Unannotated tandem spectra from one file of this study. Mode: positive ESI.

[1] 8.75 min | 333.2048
333.206 999

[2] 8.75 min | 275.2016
275.202 999

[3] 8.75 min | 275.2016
91.054 579
105.070 485
119.086 394
133.101 441
275.204 999

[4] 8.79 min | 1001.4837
1001.484 999

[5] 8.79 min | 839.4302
839.432 999

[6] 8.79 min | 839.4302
145.049 66
163.062 194
243.214 126
261.223 564
325.117 82
335.261 297
353.273 999
497.314 237
515.322 80
659.370 91
821.429 206

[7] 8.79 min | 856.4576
856.460 999

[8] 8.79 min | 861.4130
861.415 999

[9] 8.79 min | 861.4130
861.420 999

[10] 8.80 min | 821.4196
821.422 999

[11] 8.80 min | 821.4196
335.260 112
821.427 999

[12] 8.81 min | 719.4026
719.402 999

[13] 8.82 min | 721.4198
721.419 999

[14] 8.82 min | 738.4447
738.444 999

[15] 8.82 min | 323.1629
323.164 999

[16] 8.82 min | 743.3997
743.401 999

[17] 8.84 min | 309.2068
309.207 999

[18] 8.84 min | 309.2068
291.196 999

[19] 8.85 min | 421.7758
421.776 999

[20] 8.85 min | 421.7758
86.097 260
110.071 572
125.000 360
156.077 430
184.074 999
421.776 385

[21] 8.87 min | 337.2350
54.009 999
68.012 142
130.158 63
227.199 134
249.182 125
275.200 60
279.231 419
280.235 73
293.211 51
297.242 212
315.253 224
316.256 49
318.300 188
332.279 49
333.203 83
335.219 58
337.235 477

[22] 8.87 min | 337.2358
337.237 999

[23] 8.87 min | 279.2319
121.030 127
149.023 999

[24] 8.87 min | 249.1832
249.185 999

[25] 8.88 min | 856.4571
856.455 999

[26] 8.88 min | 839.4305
839.428 999

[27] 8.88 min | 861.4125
861.411 999

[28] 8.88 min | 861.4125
537.305 19
699.357 17
861.412 999

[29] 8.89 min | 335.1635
335.166 999

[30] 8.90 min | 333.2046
333.205 999

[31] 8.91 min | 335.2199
54.010 999
68.012 148
130.159 70
186.186 69
195.138 55
210.074 47
277.217 102
295.227 241
300.291 68
328.285 45
330.264 85
333.204 73
335.219 294

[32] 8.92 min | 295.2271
67.054 980
81.071 984
295.230 999

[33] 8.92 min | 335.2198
335.222 999

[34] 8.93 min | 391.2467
391.247 999

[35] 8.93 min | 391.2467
391.247 999

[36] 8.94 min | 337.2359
337.237 999

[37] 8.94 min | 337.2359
137.060 104
319.228 105
337.238 999

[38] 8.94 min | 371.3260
268.264 999

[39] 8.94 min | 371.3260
54.009 999
68.012 148
130.159 64
181.123 91
210.074 45
213.149 111
248.254 57
262.271 53
335.220 53
337.235 47
351.254 342
352.256 96
371.327 245

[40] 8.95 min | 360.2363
360.238 999

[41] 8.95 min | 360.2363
86.097 243
98.985 59
125.000 322
148.061 60
184.075 999
272.713 271
286.710 102
360.237 73

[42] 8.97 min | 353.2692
353.271 999

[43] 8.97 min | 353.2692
261.222 999
353.274 562

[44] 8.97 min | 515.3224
261.224 999

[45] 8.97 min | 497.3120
497.502 999

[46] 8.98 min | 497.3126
54.009 809
68.012 128
130.159 58
261.221 49
277.216 53
335.163 85
335.220 92
335.257 60
351.254 50
353.270 999
354.273 228
367.153 356
367.654 127
368.151 168
368.652 62
399.327 51
417.337 44
497.313 592

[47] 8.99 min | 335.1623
54.009 999
68.012 144
130.159 71
242.285 44
277.216 57
335.163 154

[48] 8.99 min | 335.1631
335.164 999

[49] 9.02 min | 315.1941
315.195 999

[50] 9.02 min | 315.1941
315.194 999

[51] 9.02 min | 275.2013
275.202 999

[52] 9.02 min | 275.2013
275.203 999

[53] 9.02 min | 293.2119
293.213 999

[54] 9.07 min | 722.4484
722.449 999

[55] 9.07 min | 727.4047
727.404 999

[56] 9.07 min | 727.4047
683.421 49
727.407 999

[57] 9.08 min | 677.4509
86.096 32
125.000 51
184.074 488
677.456 999

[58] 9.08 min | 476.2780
476.279 999

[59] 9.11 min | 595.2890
335.260 999

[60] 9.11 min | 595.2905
54.009 999
68.012 147
130.159 77
210.074 50
277.217 250
295.228 45
317.210 60
335.259 183
353.270 176
354.274 53
370.129 83
393.263 88
476.279 73
518.326 203
519.329 61
523.533 46
577.280 96
595.291 393

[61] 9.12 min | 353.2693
353.270 999

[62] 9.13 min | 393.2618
393.262 999

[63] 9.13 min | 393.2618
393.263 999

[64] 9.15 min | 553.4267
553.427 999

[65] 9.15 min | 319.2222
54.010 171
68.012 24
277.218 999
278.221 165
279.222 29
312.255 57
317.210 422
319.222 23

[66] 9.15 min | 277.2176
277.220 999

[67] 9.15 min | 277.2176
55.055 212
67.055 220
69.070 90
77.039 601
79.055 596
81.070 200
91.055 523
93.071 655
95.087 114
105.070 119
107.086 272
109.102 80
119.086 111
121.102 346
133.102 127
135.118 454
149.134 166
277.220 999

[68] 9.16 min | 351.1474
351.256 999

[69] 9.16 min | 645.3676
333.137 999
351.148 613
645.372 89

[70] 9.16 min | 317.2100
317.210 999

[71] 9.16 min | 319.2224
319.226 999

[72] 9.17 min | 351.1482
54.010 134
277.220 999
278.221 147
279.223 25
281.249 22
312.255 49
317.211 397
318.214 72
339.252 26
351.148 25

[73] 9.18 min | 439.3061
439.306 999

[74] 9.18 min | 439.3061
347.260 915
421.298 560
439.307 999
